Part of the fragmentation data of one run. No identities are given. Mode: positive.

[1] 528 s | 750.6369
88.113 21
335.215 29
359.218 64
369.350 187
370.358 18
391.279 15
413.270 39
618.615 73
636.620 28
703.560 886
705.560 14
722.599 65
722.670 22
727.560 774
727.631 163
737.614 999
737.749 14
750.638 145

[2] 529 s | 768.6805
88.113 170
89.117 11
184.072 99
185.080 17
335.217 23
335.243 14
359.216 57
369.352 135
413.272 30
618.613 71
703.556 743
703.603 33
722.476 24
722.606 58
727.560 710
727.639 93
735.221 21
737.613 999
750.554 174
750.636 207
763.624 733
768.681 546

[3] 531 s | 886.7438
184.073 302
259.204 19
261.219 19
279.097 22
369.351 386
370.351 48
371.360 27
478.388 69
569.452 22
571.468 38
573.488 32
575.500 37
595.465 41
597.481 50
645.555 19
663.570 42
698.608 123
726.550 76
726.635 279
758.566 999
851.709 666
886.739 380

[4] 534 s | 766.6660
88.113 39
184.071 18
293.210 28
311.221 26
333.202 94
369.351 231
370.354 11
581.538 24
603.521 11
633.635 41
651.641 14
679.563 31
696.590 37
696.698 41
701.546 999
766.666 251

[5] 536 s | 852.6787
184.072 120
252.267 44
264.268 492
282.278 72
368.387 14
602.619 24
614.621 112
632.631 999
647.453 22
647.548 13
650.640 191
793.615 10
852.681 669

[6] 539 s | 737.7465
59.063 36
88.113 158
264.266 26
369.349 17
409.328 14
579.538 16
632.630 163
650.638 50
663.448 17
672.622 999
673.586 12
690.607 10
708.502 26
708.617 59
708.693 947
709.546 11
720.591 14
737.742 633

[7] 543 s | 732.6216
184.073 34
264.264 12
278.282 18
301.215 17
323.197 12
341.207 76
369.351 248
370.351 25
602.516 11
632.625 11
646.647 52
664.663 19
669.555 86
669.650 12
691.616 10
704.572 53
709.370 13
709.392 19
709.548 999
709.625 40
709.696 175
732.624 155

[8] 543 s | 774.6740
88.113 27
184.072 105
243.212 15
259.239 17
278.284 17
341.208 58
369.351 259
370.350 45
632.635 20
646.650 50
669.557 89
674.635 16
704.578 71
709.370 30
709.550 999
709.626 40
709.695 165
714.625 18
715.579 19
732.546 115
732.618 253
732.685 63

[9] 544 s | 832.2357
184.073 193
239.095 48
299.061 62
341.210 41
355.069 130
369.350 210
503.106 32
646.648 62
649.512 35
669.553 82
704.573 38
709.551 999
709.633 76
709.697 163
732.558 91
732.617 240
732.694 88
774.591 108
774.630 190
774.667 165
774.704 32
832.235 461

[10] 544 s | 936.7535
261.221 23
309.224 14
523.447 10
571.470 49
573.486 81
575.500 277
597.485 129
599.500 89
601.510 21
621.484 19
645.489 10
709.549 12
832.242 15
835.709 48
853.725 999
870.751 12
878.698 17
888.761 334
901.721 183
936.745 522

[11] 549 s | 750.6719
88.113 55
325.213 14
343.224 45
369.349 40
370.352 17
440.379 11
580.529 11
645.552 21
646.651 62
664.592 12
664.654 16
685.549 192
686.550 140
686.636 126
709.373 89
711.561 999
711.652 16
721.475 94
721.549 19
721.571 11
721.614 270
750.665 132

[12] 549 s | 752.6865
88.113 117
343.223 46
369.348 37
370.357 23
646.644 46
647.648 18
685.548 176
686.546 106
686.638 150
709.373 169
711.372 76
711.410 33
711.563 999
721.469 45
721.506 23
721.539 16
721.619 298
750.400 34
750.501 20
750.556 245
750.666 219
752.685 286

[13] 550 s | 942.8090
597.479 33
599.498 21
601.516 33
602.521 29
685.545 50
686.555 31
686.638 23
709.370 34
711.373 31
711.563 245
721.620 75
750.400 19
750.553 89
750.667 53
752.542 57
752.684 134
752.761 36
855.693 22
879.736 107
929.484 21
929.779 999
942.801 643

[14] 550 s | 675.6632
161.132 13
303.232 23
360.351 205
367.334 16
369.351 350
640.626 999
658.639 16
671.573 235
675.660 126

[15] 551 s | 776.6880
88.113 381
184.072 266
369.349 269
640.623 147
671.574 29
675.656 23
695.573 28
716.626 26
730.600 18
734.565 16
734.640 222
740.631 13
747.632 493
758.563 999
758.636 291
776.685 930

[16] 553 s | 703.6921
184.072 13
309.238 16
327.246 20
369.350 125
580.531 67
640.624 999
695.579 256
703.692 148

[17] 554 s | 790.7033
102.128 165
184.072 74
185.075 13
367.223 41
369.349 185
370.353 146
640.625 20
671.566 33
672.567 16
672.588 13
706.604 26
709.543 27
710.630 40
710.656 24
717.634 64
735.563 726
735.642 999
753.602 19
771.586 126
771.637 314
771.685 20
790.697 362

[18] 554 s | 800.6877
88.112 41
184.072 213
185.077 39
369.350 183
370.354 114
392.286 71
393.291 47
605.547 40
640.623 46
671.568 65
672.577 63
710.635 68
711.555 52
717.638 59
735.565 827
735.645 999
740.615 66
771.585 116
771.633 305
790.549 111
790.621 276
790.702 900

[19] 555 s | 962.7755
184.073 182
309.219 65
369.350 123
370.354 102
391.283 78
392.283 70
393.292 78
599.497 127
601.514 477
623.500 98
625.518 198
717.641 69
735.564 701
735.644 999
740.623 163
771.581 119
771.635 394
790.553 62
790.623 294
790.697 809
800.671 584
927.740 744

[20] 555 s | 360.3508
56.898 36
57.074 411
61.058 12
61.067 12
67.056 39
69.073 104
71.086 66
71.096 26
105.035 64
125.098 70
163.074 136
360.351 999

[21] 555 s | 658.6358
145.103 20
159.116 35
161.132 24
173.130 19
247.240 23
259.236 19
261.254 20
279.230 84
287.272 23
319.267 18
359.294 31
360.350 423
366.157 19
367.334 776
369.351 238
371.291 38
385.306 18
439.355 19
640.626 982
647.449 56
647.471 29
647.570 999

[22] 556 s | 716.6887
59.063 146
301.212 16
319.224 67
640.624 21
647.570 13
680.619 999
687.565 914
716.687 182

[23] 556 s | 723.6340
59.063 252
319.223 45
369.351 12
640.618 14
663.452 11
680.533 11
680.618 999
680.813 11
687.564 936
716.689 256
723.635 504

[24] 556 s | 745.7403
88.113 238
184.074 20
319.223 37
663.452 15
680.616 999
687.562 877
716.597 11
716.688 237
723.506 20
723.526 20
723.635 711
745.733 112

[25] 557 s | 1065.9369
149.023 73
391.283 776
573.479 67
575.499 357
577.517 377
599.501 113
601.514 508
603.534 62
613.481 80
615.494 67
621.483 143
623.500 100
640.626 339
675.660 221
855.736 562
877.723 195
890.778 155
895.735 170
903.735 999
912.759 207
938.774 952
1065.935 154

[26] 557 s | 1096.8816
149.024 81
367.335 70
369.350 425
391.284 999
575.503 274
577.519 260
599.502 77
601.514 349
621.484 137
640.628 555
671.572 229
675.667 252
706.611 133
855.738 369
877.723 169
890.777 188
895.732 131
903.739 870
912.761 206
938.770 630
1065.941 108
1096.875 71

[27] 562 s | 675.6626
360.352 373
638.578 17
640.624 999
642.277 11
658.636 29
675.663 172

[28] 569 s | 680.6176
135.116 13
147.116 19
161.132 18
175.148 16
203.180 11
233.226 13
243.209 19
257.225 10
259.243 16
277.216 92
287.273 18
295.227 235
367.334 27
369.352 999
607.390 16
647.571 42
663.453 39
663.568 366
673.589 68
680.618 699

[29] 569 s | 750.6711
59.062 11
88.113 289
295.225 15
301.214 10
319.222 22
327.228 11
345.237 26
369.349 167
440.382 11
468.408 7
495.434 6
496.442 12
647.568 6
663.466 10
663.565 76
673.590 16
680.617 195
680.663 6
687.564 466
711.273 6
713.578 503
750.671 999

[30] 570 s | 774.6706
88.113 33
295.225 10
319.221 11
345.240 18
369.350 75
647.587 10
663.442 11
663.568 51
680.619 113
687.564 300
713.579 354
713.672 11
750.555 47
750.671 999
774.665 144

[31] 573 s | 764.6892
102.128 38
184.073 13
369.352 57
465.392 35
467.411 16
491.405 18
493.422 27
547.475 12
575.501 24
579.531 46
603.530 13
663.570 10
673.590 25
685.548 97
708.626 104
721.469 41
721.501 30
721.620 999

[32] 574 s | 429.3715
149.024 144
165.091 29
167.035 39
191.071 24
209.081 44
279.158 47
301.141 75
391.284 175
413.265 999
429.373 55

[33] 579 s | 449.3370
59.062 999
130.159 625
449.332 102

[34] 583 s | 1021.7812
59.062 11
291.230 54
347.256 17
655.489 106
945.712 10
963.721 999
980.268 14
980.748 275
981.269 52
1021.774 275

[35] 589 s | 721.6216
59.062 628
149.022 239
165.088 31
167.033 125
184.072 13
191.080 31
201.131 9
209.078 25
279.159 45
391.284 285
419.288 20
429.253 20
429.333 13
429.354 26
429.375 64
436.294 76
436.339 397
451.227 23
464.238 21
464.318 34
464.376 96
721.620 999

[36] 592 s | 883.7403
59.062 16
184.073 10
467.405 12
493.421 25
521.452 12
549.484 12
577.516 23
760.581 20
766.686 107
830.792 15
847.674 999
883.738 218

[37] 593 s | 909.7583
59.063 88
184.073 27
467.406 14
493.423 13
549.488 12
577.511 13
760.570 18
766.683 112
782.564 16
796.613 14
798.666 12
830.794 12
847.671 999
883.739 564
909.759 778

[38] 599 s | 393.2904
57.073 111
71.087 41
72.089 10
88.112 11
121.025 80
122.029 40
130.160 999
149.022 432
150.027 265
151.027 198
167.034 137

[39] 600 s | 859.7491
59.062 31
184.073 12
547.472 29
561.481 14
569.450 12
571.475 11
573.482 17
575.505 12
599.498 38
601.513 13
827.718 10
838.788 21
844.732 50
849.689 999
856.722 151
859.744 146

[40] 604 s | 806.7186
125.000 23
132.138 52
184.072 538
185.077 49
507.440 28
507.458 14
509.438 18
509.453 42
521.452 21
533.451 44
535.471 54
547.474 74
549.481 60
561.477 19
563.495 43
577.521 45
623.504 12
760.580 999
760.630 39
806.715 358

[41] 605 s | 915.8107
88.113 11
597.485 12
599.499 24
601.514 11
603.532 24
604.534 66
621.484 15
896.767 28
898.754 26
901.722 999
911.776 356

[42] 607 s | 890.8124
88.113 198
521.452 40
522.458 77
535.469 54
547.472 50
548.472 56
549.487 53
550.487 105
559.467 34
561.481 42
573.482 33
575.498 146
576.502 80
577.514 86
603.530 294
799.676 63
821.737 450
832.731 406
835.602 34
835.671 45
835.744 220
890.806 999

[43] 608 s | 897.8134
261.221 38
573.485 27
574.488 50
575.501 102
576.505 157
597.486 265
598.490 571
599.502 449
600.505 999
601.517 306
602.521 669
603.532 72
623.499 33
624.503 76
626.519 52
821.739 39
832.735 33
862.733 82
880.744 890
890.717 29
890.805 187
894.889 57

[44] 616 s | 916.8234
88.113 100
603.531 26
605.547 114
899.770 20
901.795 27
903.735 243
913.793 999
916.821 694

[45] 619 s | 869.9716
184.072 260
233.189 62
523.469 51
549.483 78
551.500 35
571.476 44
572.563 45
573.480 71
575.490 27
575.510 27
597.484 123
599.496 50
601.514 36
603.531 114
782.566 999
782.629 31
811.588 64
811.624 32
853.727 87

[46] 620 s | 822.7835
239.236 11
523.469 754
549.484 999
551.501 220
577.515 709
805.723 20
820.111 16

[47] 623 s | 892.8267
59.063 13
88.113 178
265.251 10
575.498 690
576.502 13
577.515 471
589.515 16
601.515 547
602.517 12
603.532 147
604.534 13
857.697 13
857.758 33
874.776 31
889.660 19
889.790 999
892.821 533

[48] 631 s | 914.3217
537.484 72
549.484 11
551.500 19
563.500 104
565.515 8
577.515 61
591.531 9
608.856 18
609.863 229
610.870 259
611.875 187
612.881 104
613.887 44
614.893 7
836.764 253
895.861 8
896.865 6
911.387 6
914.322 999

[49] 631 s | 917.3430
609.862 14
610.868 23
611.876 59
612.882 660
613.889 379
614.892 28
914.321 56
917.337 999

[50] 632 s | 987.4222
88.114 77
612.884 68
613.887 33
905.750 39
917.336 107
970.706 41
970.873 999
987.418 666

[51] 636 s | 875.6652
369.350 705
575.499 497
576.503 933
577.515 729
578.518 794
601.514 448
602.519 999
603.530 220
604.533 132
714.613 236
858.755 161

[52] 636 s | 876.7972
239.236 34
265.251 85
339.287 46
575.498 71
575.672 54
577.511 999
578.527 161
578.880 39
578.919 58
579.079 113
579.267 103
579.451 70
579.647 49
601.602 39
603.526 937
604.559 66
604.930 32
605.133 74
605.525 75
859.766 219
873.986 83
876.788 575

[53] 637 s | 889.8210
264.266 34
575.498 88
576.503 58
577.514 401
578.516 24
587.501 24
589.514 999
590.518 617
591.530 433
592.535 273
601.514 426
602.517 273
603.529 643
604.534 224
614.619 27
615.529 105
615.624 28
616.532 69
870.856 111
871.770 60
871.859 208
872.771 77

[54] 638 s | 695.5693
147.117 24
161.131 30
162.135 25
175.148 24
176.152 17
190.165 21
193.196 19
203.178 21
243.210 26
259.242 17
327.230 41
368.169 29
369.349 999
370.353 562
371.356 639
372.361 246
577.513 820
580.532 53
666.608 250
676.589 17
693.623 235
695.566 593

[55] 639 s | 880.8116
549.480 7
551.498 154
577.515 332
578.517 68
579.521 167
580.526 223
581.527 125
582.536 5
599.493 7
604.533 27
605.535 90
606.539 132
607.543 85
850.778 115
855.734 273
863.777 13
880.808 999

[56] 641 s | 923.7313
265.252 34
339.289 17
575.499 21
577.515 33
601.515 189
603.530 999
605.544 195
629.545 52
885.782 21
902.810 33
923.740 83

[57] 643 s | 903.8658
265.252 20
339.288 14
576.503 14
577.514 15
578.519 28
601.515 67
602.519 140
602.599 13
603.530 759
604.533 999
605.548 70
606.548 139
629.544 21
630.550 46
868.774 12
886.787 105
900.914 26

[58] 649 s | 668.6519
135.116 16
147.116 26
148.120 12
149.131 12
161.132 31
162.135 14
175.147 15
203.179 10
215.179 12
233.225 12
243.210 18
244.213 14
257.225 10
259.241 15
287.272 13
288.275 11
369.351 581
370.354 999
371.357 692
666.613 15

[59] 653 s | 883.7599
551.500 8
577.516 200
579.531 181
599.496 7
601.513 6
605.547 234
627.527 7
878.811 220
883.766 999

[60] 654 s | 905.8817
265.252 18
576.501 14
577.515 67
578.518 86
603.531 463
604.535 672
605.546 794
606.548 999
607.561 31
608.564 43
631.561 71
632.566 126
888.802 48
902.922 27

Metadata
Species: Homo sapiens
This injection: material: plasma
Data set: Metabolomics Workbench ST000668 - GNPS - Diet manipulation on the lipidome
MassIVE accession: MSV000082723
